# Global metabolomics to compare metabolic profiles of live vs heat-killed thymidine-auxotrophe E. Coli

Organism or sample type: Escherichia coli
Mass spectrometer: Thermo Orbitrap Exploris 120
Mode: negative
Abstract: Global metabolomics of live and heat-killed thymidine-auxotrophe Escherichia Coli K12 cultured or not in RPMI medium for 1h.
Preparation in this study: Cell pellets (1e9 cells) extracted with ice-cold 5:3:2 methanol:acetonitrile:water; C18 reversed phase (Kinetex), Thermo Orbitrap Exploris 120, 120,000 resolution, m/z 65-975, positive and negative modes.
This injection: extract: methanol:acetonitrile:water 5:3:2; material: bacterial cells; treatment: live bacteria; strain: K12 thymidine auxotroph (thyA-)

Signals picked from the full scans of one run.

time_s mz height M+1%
37 127.001 6.4e6 -
37 92.928 3.0e6 -
37 94.925 2.0e6 -
37 393.541 8.3e5 -
37 268.086 8.8e5 -
37 116.972 3.4e6 3
37 223.020 3.3e6 11
37 102.957 2.4e6 -
37 178.973 9.1e5 -
37 104.954 8.3e5 -
37 280.979 7.9e5 -
37 112.986 5.7e6 2
37 346.056 3.2e6 10
37 358.995 3.0e6 7
37 362.982 9.8e5 -
37 194.989 9.7e5 -
37 344.979 9.4e5 -
37 348.966 9.0e5 10
37 266.963 7.4e5 -
38 141.017 4.6e7 4
38 127.001 2.4e7 3
38 305.023 1.0e7 9
38 291.007 7.8e6 7
38 387.026 7.5e6 12
38 373.010 7.1e6 9
38 223.020 5.5e6 7
38 455.014 3.7e6 11
38 469.029 3.5e6 15
38 209.004 3.1e6 6
38 276.992 3.0e6 7
38 403.000 2.6e6 11
38 388.984 2.4e6 9
38 320.997 2.1e6 7
38 537.017 2.1e6 13
38 470.988 1.9e6 14
38 485.003 1.9e6 10
38 440.998 1.8e6 9
38 551.032 1.7e6 19
38 552.991 1.6e6 14
38 306.981 1.5e6 7
38 567.006 1.4e6 16
38 523.001 1.4e6 10
38 80.917 1.2e6 -
38 619.020 1.1e6 14
38 456.972 1.1e6 10
38 374.969 9.6e5 11
38 538.975 9.3e5 10
38 649.009 8.7e5 -
38 634.994 8.7e5 20
38 633.035 8.6e5 -
38 156.991 2.3e6 4
38 662.102 2.5e6 25
38 142.975 1.0e6 4
39 127.001 1.6e7 -
39 112.986 5.7e6 -
39 142.975 9.3e5 5
40 403.556 3.6e6 25
40 218.103 3.0e6 -
40 151.026 1.3e6 -
40 414.547 8.0e5 37
40 135.031 7.8e5 -
40 141.017 2.4e7 -
40 111.020 2.9e6 -
40 180.067 8.5e5 -
41 142.975 8.5e5 -
41 156.991 1.6e6 -
42 112.986 4.7e6 -
42 99.006 7.4e5 -
43 127.001 1.4e7 -
45 116.929 1.2e6 -
45 112.986 1.2e6 -
46 235.974 7.5e5 -
48 116.929 1.4e6 -
49 78.919 8.5e5 -
50 235.974 8.2e5 -
51 78.919 8.9e5 -
52 235.974 8.4e5 -
54 235.974 9.0e5 -
55 80.917 9.2e5 -
55 78.919 8.8e5 -
55 235.974 8.4e5 -
55 116.929 1.5e6 -
56 145.963 1.7e6 -
56 78.919 8.9e5 -
57 80.917 9.0e5 -
59 78.919 8.5e5 -
61 235.974 8.7e5 -
62 78.919 8.8e5 -
64 235.974 8.7e5 -
65 116.929 1.5e6 -
65 78.919 8.7e5 -
68 116.929 1.5e6 -
68 78.919 8.7e5 -
69 80.917 8.9e5 -
69 235.974 9.0e5 -
70 145.963 1.7e6 -
70 80.917 9.0e5 -
71 78.919 8.6e5 -
72 235.974 9.1e5 -
72 145.963 1.7e6 -
72 116.929 1.5e6 -
72 235.974 8.9e5 -
73 80.917 9.0e5 -
75 80.917 9.1e5 -
76 80.917 9.1e5 -
76 235.974 8.9e5 -
77 78.919 8.6e5 -
77 80.917 8.2e5 -
79 145.963 1.6e6 -
80 116.929 1.4e6 -
81 116.929 1.4e6 -
81 235.974 8.9e5 2
82 235.974 8.6e5 -
84 116.929 1.5e6 -
86 145.963 1.6e6 -
86 235.974 8.8e5 -
86 80.917 9.1e5 -
87 78.919 8.7e5 -
87 116.929 1.5e6 -
87 235.974 8.8e5 -
88 116.929 1.5e6 -
89 80.917 8.6e5 -
89 78.919 8.6e5 -
90 116.929 1.5e6 -
90 80.917 8.7e5 -
91 78.919 8.2e5 -
92 116.929 1.4e6 -
92 80.917 8.6e5 -
94 78.919 8.6e5 -
94 235.974 9.0e5 -
96 80.917 8.9e5 -
96 116.929 1.4e6 -
97 145.963 1.6e6 -
97 78.919 8.8e5 -
98 235.974 9.3e5 -
99 235.974 9.4e5 1
99 78.919 8.6e5 -
100 145.963 1.7e6 -
104 116.929 1.6e6 -
104 239.078 1.7e6 -
105 168.989 1.3e6 4
105 234.976 1.2e6 6
105 235.974 1.1e6 7
105 215.129 1.1e6 12
106 221.082 2.1e6 13
107 141.017 7.8e5 -
107 145.963 1.9e6 -
108 447.187 8.4e5 25
108 163.840 7.5e5 -
108 248.080 4.1e6 28
108 299.044 3.7e6 6
108 207.106 1.4e6 -
108 353.032 1.0e6 -
108 187.134 7.7e5 13
109 251.096 1.2e6 10
109 228.161 8.3e5 -
109 300.098 8.8e5 -
109 285.083 1.6e7 7
109 275.054 1.1e7 6
109 78.919 1.1e6 -
109 134.895 1.0e6 -
109 276.054 9.5e5 12
110 239.078 3.9e7 8
110 240.077 4.0e6 -
110 533.224 1.5e6 28
110 286.083 1.4e6 19
110 443.142 1.4e6 20
110 165.837 8.7e5 -
110 163.840 8.2e5 -
110 117.929 7.2e5 -
110 299.099 1.1e7 8
110 221.067 1.4e6 8
110 339.003 9.6e5 19
111 145.963 2.0e6 -
111 163.840 7.2e5 -
111 242.176 1.6e7 14
111 116.929 6.1e6 -
111 345.050 8.3e5 -
111 112.986 7.9e5 -
111 127.001 7.3e5 -
112 207.106 2.4e6 9
112 134.895 2.1e6 -
112 141.017 1.3e6 -
112 283.104 1.2e6 9
112 619.261 9.3e5 32
112 144.045 1.2e6 -
113 243.160 2.2e6 14
113 116.929 6.4e6 -
113 78.919 1.0e6 -
113 253.145 7.8e5 15
114 359.066 8.8e5 17
114 221.121 1.3e7 11
114 161.100 1.1e6 -
114 237.098 1.9e6 9
114 145.963 1.9e6 5
114 117.929 7.6e5 -
115 277.184 2.5e6 16
116 215.165 1.3e6 13
116 116.929 6.5e6 -
116 265.148 1.1e7 14
116 213.150 4.0e6 12
116 211.127 1.1e6 12
116 117.929 7.4e5 -
117 297.153 1.2e7 16
117 199.134 7.7e5 17
117 291.200 1.8e6 18
118 293.176 6.7e6 18
118 311.169 3.4e7 17
118 369.127 8.8e5 14
118 279.164 8.2e5 16
118 309.174 3.1e6 15
118 145.963 2.0e6 -
119 117.929 7.3e5 -
119 277.145 1.2e6 16
119 353.200 2.8e6 14
120 325.184 2.7e7 20
120 421.227 2.1e6 17
120 293.180 2.1e6 10
120 397.227 1.0e6 24
121 143.108 1.8e6 8
121 135.895 7.9e5 -
121 441.253 7.7e5 -
121 365.088 4.5e6 13
121 351.073 2.9e6 13
121 341.044 9.8e5 11
121 305.067 7.9e5 -
122 339.200 1.2e7 20
122 239.060 4.3e6 7
122 223.028 1.7e6 -
122 473.283 9.4e5 38
122 337.206 9.1e5 21
122 136.892 1.9e6 -
123 78.919 1.1e6 -
123 417.211 7.6e5 26
124 243.197 1.1e6 18
124 239.129 1.5e6 15
124 347.094 7.5e5 -
124 227.165 8.1e5 -
125 311.117 7.5e5 -
125 145.963 2.3e6 -
125 429.180 1.4e6 -
125 357.123 1.3e6 -
126 78.919 1.2e6 -
126 157.123 1.6e7 10
126 487.419 4.1e6 27
126 463.328 1.3e6 20
127 473.218 8.3e5 32
127 443.196 7.6e5 -
127 255.197 2.1e6 17
127 450.263 1.5e6 20
127 211.134 4.0e6 13
128 426.188 8.2e5 -
128 351.203 2.7e7 -
128 389.273 1.1e6 -
128 313.239 9.8e5 23
128 411.170 4.4e6 -
128 145.963 2.2e6 -
128 371.138 1.1e6 -
128 347.262 1.0e6 -
128 420.153 1.3e6 -
129 352.206 3.3e6 18
129 375.294 8.5e7 20
129 315.254 1.4e7 18
129 419.151 9.5e6 -
129 134.895 9.0e6 -
129 365.164 8.5e6 10
129 453.271 5.5e6 -
129 421.148 3.9e6 -
129 351.231 3.7e6 14
129 520.394 3.4e6 -
129 136.892 2.9e6 -
129 171.139 1.8e6 -
129 383.175 1.1e6 -
129 479.118 9.5e5 -
129 446.171 9.1e5 -
129 97.328 8.5e5 -
129 525.201 7.7e5 -
129 412.172 7.6e5 -
130 257.176 1.7e7 16
130 587.471 4.4e6 38
130 563.381 1.7e6 28
130 428.874 7.4e5 -
130 243.197 7.5e5 -
131 366.222 5.1e6 -
131 313.079 2.6e6 -
131 255.233 2.2e6 -
131 403.289 2.1e6 -
131 352.202 1.0e6 -
131 501.435 5.5e6 35
131 477.344 1.8e6 25
131 171.139 1.5e7 11
132 135.895 1.5e6 -
132 391.289 9.8e5 -
132 687.579 2.5e6 -
132 519.391 1.1e7 -
132 468.290 3.4e6 -
132 271.228 2.4e6 21
132 377.299 1.9e6 9
132 454.274 1.2e6 -
132 97.328 9.1e5 -
132 612.404 7.2e5 -
133 389.309 2.7e8 24
133 365.218 3.9e7 17
133 305.197 3.5e7 12
133 361.278 3.2e6 24
133 407.266 3.0e6 -
133 283.264 1.1e6 -
133 327.254 1.1e6 17
133 405.304 9.3e5 -
133 533.406 1.9e7 33
133 377.290 3.1e6 28
133 688.581 1.5e6 -
133 80.917 1.5e6 -
133 451.291 1.0e6 -
133 653.358 7.4e5 62
133 473.385 2.4e6 33
133 145.963 2.3e6 -
133 617.482 1.3e6 56
133 611.402 1.2e6 -
133 579.358 9.2e5 -
133 313.238 8.3e5 -
133 450.297 7.1e5 -
134 425.185 6.4e6 -
134 465.307 1.5e6 33
134 134.895 1.6e7 -
134 136.892 5.6e6 -
134 467.287 1.5e7 -
134 701.594 5.1e6 -
134 449.295 3.4e6 -
134 306.197 2.5e6 26
134 389.293 2.1e6 -
134 426.188 1.1e6 -
134 269.212 1.0e6 23
134 469.283 9.3e5 -
135 391.315 7.0e6 12
135 593.373 2.2e6 -
135 417.341 1.5e6 -
135 389.330 7.9e5 -
135 136.892 3.2e6 -
135 594.376 8.1e5 -
136 389.326 2.0e6 -
136 202.079 4.2e6 20
136 702.597 2.9e6 -
136 134.895 9.8e6 -
136 329.288 9.3e5 30
137 185.155 1.4e6 -
137 515.450 7.3e5 -
137 738.629 6.6e6 -
137 736.622 5.6e6 -
137 734.615 2.9e6 -
137 735.619 2.4e6 -
137 688.492 1.5e6 41
137 733.612 1.2e6 -
137 297.244 9.6e5 -
137 523.216 9.1e5 -
137 731.605 8.4e5 -
137 730.602 8.3e5 -
137 433.167 8.0e5 19
137 411.234 8.0e5 17
138 740.636 3.5e6 -
138 470.261 1.9e6 -
138 467.232 8.7e5 -
138 568.866 8.1e5 -
138 145.963 2.0e6 -
138 568.364 1.2e6 -
139 116.929 1.7e7 -
139 521.220 1.8e6 -
139 739.632 1.9e6 -
139 78.919 1.5e6 -
139 165.041 9.4e5 -
139 423.074 7.5e5 -
140 443.242 4.3e7 21
140 341.174 3.4e7 12
140 117.929 2.1e6 -
140 366.222 2.0e6 -
140 397.255 1.7e6 -
140 325.184 1.4e6 25
140 732.609 1.3e6 -
140 735.482 1.1e6 -
140 447.236 9.6e5 -
140 737.626 2.6e6 -
140 536.381 1.4e6 -
140 381.260 1.2e6 -
140 265.148 8.8e5 -
141 345.168 8.7e5 -
142 665.440 2.3e6 37
142 457.258 1.1e6 31
142 401.141 2.6e6 18
143 563.249 7.8e5 -
143 199.170 2.1e6 13
143 529.466 1.5e6 27
143 691.456 1.1e7 46
143 271.228 8.9e5 21
144 403.138 1.1e6 -
144 717.471 9.4e6 43
144 342.173 1.8e6 -
144 311.169 1.7e6 20
145 379.244 9.3e5 -
145 116.929 1.4e7 -
145 367.269 1.9e6 -
